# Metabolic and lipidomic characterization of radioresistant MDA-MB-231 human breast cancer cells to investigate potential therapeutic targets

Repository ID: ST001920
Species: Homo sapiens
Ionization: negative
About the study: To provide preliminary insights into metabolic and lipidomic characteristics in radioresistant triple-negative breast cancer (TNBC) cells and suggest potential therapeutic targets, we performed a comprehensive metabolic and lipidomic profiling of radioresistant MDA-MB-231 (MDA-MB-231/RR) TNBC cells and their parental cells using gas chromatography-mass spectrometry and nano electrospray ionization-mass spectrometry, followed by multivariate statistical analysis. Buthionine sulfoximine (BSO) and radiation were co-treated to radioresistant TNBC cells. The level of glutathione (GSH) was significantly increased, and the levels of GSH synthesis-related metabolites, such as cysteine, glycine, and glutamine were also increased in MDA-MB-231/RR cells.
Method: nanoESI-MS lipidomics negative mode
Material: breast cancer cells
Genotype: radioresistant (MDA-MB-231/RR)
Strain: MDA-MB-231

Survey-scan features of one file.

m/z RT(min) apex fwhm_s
1036.9 1.57 2.7e3 8
583.6 1.57 7.1e3 4
819.5 1.57 4.3e3 2
598.0 1.57 3.8e3 16
596.8 1.57 3.3e3 6
630.2 1.57 3.3e3 7
693.5 1.57 3.2e3 4
787.6 1.57 7.4e3 5
790.4 1.57 5.0e3 7
1041.6 1.57 2.8e3 7
578.1 1.57 5.4e3 6
588.3 1.57 4.8e3 1
550.6 1.57 3.5e3 2
614.8 1.57 3.0e3 7
597.7 1.57 2.9e3 2
773.9 1.57 2.7e3 2
611.2 1.57 7.3e3 4
595.3 1.57 5.1e3 6
612.8 1.57 4.7e3 1
757.8 1.57 4.7e3 6
596.9 1.57 3.5e3 5
721.6 1.57 3.2e3 3
834.5 1.57 3.2e3 8
1061.0 1.57 3.1e3 8
816.6 1.57 2.7e3 7
569.2 1.58 3.1e3 6
1042.8 1.58 2.7e3 6
758.2 1.58 5.1e3 5
759.4 1.58 4.1e3 1
606.3 1.58 3.8e3 1
590.2 1.58 5.0e3 9
776.6 1.58 3.5e3 13
1062.5 1.58 2.9e3 5
634.6 1.58 2.9e3 4
836.3 1.58 2.7e3 2
606.9 1.58 6.9e3 7
558.3 1.58 5.9e3 8
556.6 1.58 5.4e3 1
761.4 1.58 4.4e3 1
534.2 1.58 3.6e3 5
